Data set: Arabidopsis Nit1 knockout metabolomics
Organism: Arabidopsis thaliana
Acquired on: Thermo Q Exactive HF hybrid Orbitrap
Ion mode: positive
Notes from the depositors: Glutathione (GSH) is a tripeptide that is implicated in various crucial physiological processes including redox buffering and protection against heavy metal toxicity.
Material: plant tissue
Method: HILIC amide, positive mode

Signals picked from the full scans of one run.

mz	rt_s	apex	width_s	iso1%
377.1687	367	1.3e6	2	21
374.0853	367	1.2e6	3	14
568.2607	367	1.1e6	2	-
148.0606	367	9.8e5	10	-
334.1500	367	8.9e5	2	19
319.0794	367	8.5e5	4	21
262.1189	367	8.2e5	2	-
356.1344	367	2.4e6	2	18
170.0927	367	2.2e6	3	7
153.0409	367	1.4e6	2	-
84.0445	367	1.4e6	39	-
340.1429	367	1.1e6	3	18
234.0988	367	1.1e6	2	-
277.0687	367	8.0e5	5	-
472.1613	368	2.3e6	5	27
540.1274	368	2.0e6	5	31
174.1370	368	8.1e5	3	-
118.0976	368	1.5e6	1	-
501.1875	368	9.7e5	3	-
487.1929	368	9.0e5	2	-
76.0758	369	2.4e6	1	-
587.1744	369	1.2e6	2	-
104.1071	369	3.8e6	5	-
502.1715	369	2.1e6	5	32
561.2199	369	1.9e6	3	31
471.1439	369	1.9e6	3	-
566.2451	369	1.2e6	2	27
309.0909	369	9.9e5	2	-
462.1400	369	9.1e5	2	-
61.0530	369	8.4e5	3	-
497.0901	370	1.1e6	2	18
417.1332	370	1.1e6	3	-
310.1652	370	9.5e5	2	-
118.0864	370	1.7e6	21	-
74.0965	370	9.0e5	15	-
200.0919	370	8.0e5	3	-
120.1021	371	2.3e6	2	-
270.1550	371	1.1e6	2	-
413.1030	371	2.9e6	3	-
608.1592	371	2.5e6	2	-
218.0458	371	1.4e6	3	-
239.1127	371	1.1e6	7	12
256.1393	372	1.8e6	5	7
245.1319	372	9.8e5	1	-
242.1253	372	8.3e5	2	-
374.1447	372	4.2e6	3	18
422.1626	373	2.1e6	5	-
196.1155	373	5.4e6	3	-
304.2121	373	2.3e6	4	-
98.2771	373	1.4e6	4	-
86.0603	373	1.3e6	4	-
199.4620	374	4.0e6	2	-
192.7525	374	3.9e6	5	-
152.0377	374	3.2e6	5	-
400.7432	374	2.4e6	4	-
381.8402	374	2.3e6	5	-
98.2789	374	1.3e6	5	-
114.0915	374	3.9e6	5	-
395.1119	374	3.1e6	3	-
65.1292	374	2.0e6	4	-
67.2054	374	1.8e6	4	-
98.0307	374	1.7e6	4	-
98.0288	375	2.1e6	4	-
781.2341	375	1.6e6	3	-
67.2064	375	8.7e5	5	-
87.0683	375	4.8e6	5	-
373.1827	376	3.0e6	3	-
389.0038	376	1.3e6	3	-
65.1302	376	9.2e5	3	-
195.3107	376	4.3e6	4	-
196.8218	376	4.2e6	3	-
215.0866	376	3.1e6	5	-
393.2588	376	1.7e6	2	-
196.0157	377	4.3e6	3	-
196.1157	377	4.0e6	2	-
199.4589	377	1.3e6	3	-
309.1573	378	4.7e6	2	30
239.1125	378	4.4e6	3	-
145.0497	378	1.1e6	3	-
473.2023	379	1.6e6	3	-
428.1774	379	1.5e6	2	-
299.1274	379	1.4e6	6	-
283.1324	379	8.7e5	13	-
308.1577	379	1.1e6	2	-
255.1205	379	9.8e5	7	-
150.0551	380	5.5e6	4	10
168.0657	380	3.2e6	3	-
507.1646	380	1.3e6	3	31
326.1271	380	1.3e6	4	-
508.1886	380	1.1e6	3	-
192.1057	380	8.0e5	2	-
487.1928	381	5.8e6	2	27
215.1505	381	5.7e6	2	9
151.0789	381	5.2e6	4	7
313.1319	381	4.1e6	4	14
146.0635	381	3.4e6	8	-
210.0796	381	9.9e5	4	-
205.1008	381	4.1e6	2	-
400.1574	381	2.1e6	2	-
430.0798	381	1.4e6	9	-
84.0445	381	1.2e6	13	-
199.1886	381	1.2e6	33	-
231.1339	381	9.5e5	3	-
207.0653	381	8.1e5	5	-
152.0568	382	5.3e6	2	7
347.1136	382	4.8e6	3	10
408.1154	382	2.1e6	2	14
194.1543	382	1.2e6	33	-
180.1019	382	1.1e6	3	-
102.1279	382	1.4e6	12	-
104.1071	383	3.7e6	6	-
207.1381	383	2.0e6	3	16
473.2022	383	1.6e6	3	25
413.1026	383	7.0e6	7	-
619.2766	383	6.8e6	3	41
608.1594	383	5.6e6	6	23
218.0459	383	3.8e6	12	-
483.1647	383	3.7e6	2	19
308.1495	383	3.5e6	2	32
255.1125	383	3.1e6	7	-
130.0500	383	2.9e6	10	-
210.0876	383	2.1e6	3	-
506.2236	383	1.4e6	2	36
431.0728	383	1.3e6	6	22
156.1133	383	1.3e6	16	-
814.3335	383	5.1e6	3	43
403.1173	383	1.8e6	2	23
483.0743	383	1.2e6	2	-
492.2444	383	1.1e6	3	22
150.1126	384	2.3e6	2	7
374.2024	384	1.4e6	3	14
309.1574	384	6.4e6	3	43
242.1253	384	2.3e6	13	-
414.1061	384	1.1e6	8	-
92.0370	384	8.0e5	5	-
378.2062	384	7.9e5	3	-
76.0758	385	1.9e6	1	-
326.1447	385	7.8e5	3	-
146.0635	385	3.8e6	7	9
207.0693	385	1.5e6	3	-
385.1068	385	1.3e6	3	16
243.1177	385	1.3e6	13	-
350.0874	385	8.0e5	2	-
116.0707	386	1.2e6	4	-
76.0758	386	5.1e6	2	5
358.1500	386	3.6e6	4	18
118.0863	386	2.9e6	9	7
611.1612	386	2.8e6	3	33
340.1608	386	2.5e6	2	16
502.1713	386	2.3e6	2	22
74.0965	386	1.6e6	10	-
492.2084	386	1.2e6	3	21
158.0813	386	1.1e6	15	-
144.9823	386	1.0e6	15	-
61.0399	386	8.3e5	19	-
158.1177	386	8.3e5	3	-
158.0272	387	4.9e6	5	-
141.0005	387	1.9e6	24	5
443.1599	388	2.9e6	2	19
231.1706	388	1.5e6	4	11
92.0370	389	8.0e5	2	-
465.0967	389	6.3e6	2	23
230.1866	389	1.1e6	3	12
660.1537	389	9.0e5	2	30
266.1026	389	9.2e5	3	-
197.1730	390	2.0e6	32	-
130.0976	390	1.9e6	3	-
288.1081	390	2.9e6	4	13
359.2182	390	1.0e6	2	19
483.1647	390	9.0e5	3	20
480.1692	390	8.9e5	3	23
490.2289	391	9.2e5	2	22
518.2603	391	8.5e5	2	29
146.1653	392	4.8e6	5	7
203.2233	392	4.1e6	3	13
130.0976	392	2.9e6	4	6
358.2076	392	2.6e6	2	16
335.1317	392	1.5e6	2	12
351.1057	392	8.7e5	2	-
285.1230	392	8.1e5	2	-
160.1333	392	2.4e6	6	9
74.0965	392	2.3e6	5	-
330.1762	392	1.2e6	3	13
290.1979	392	9.2e5	2	-
391.0908	393	2.6e6	2	16
375.1167	393	1.0e6	2	16
181.0531	393	1.3e6	6	6
442.2189	394	6.3e6	2	22
285.1482	394	2.9e6	2	9
441.1792	394	2.2e6	2	-
464.1684	394	1.4e6	3	19
104.1071	394	1.3e6	16	-
193.1259	394	1.1e6	3	-
129.0659	394	1.0e6	2	-
438.1972	394	9.9e5	2	-
397.1727	394	9.0e5	3	-
532.0747	394	7.9e5	4	21
88.2817	394	7.9e5	2	-
486.2373	394	7.9e5	2	-
411.1881	394	7.9e5	2	-
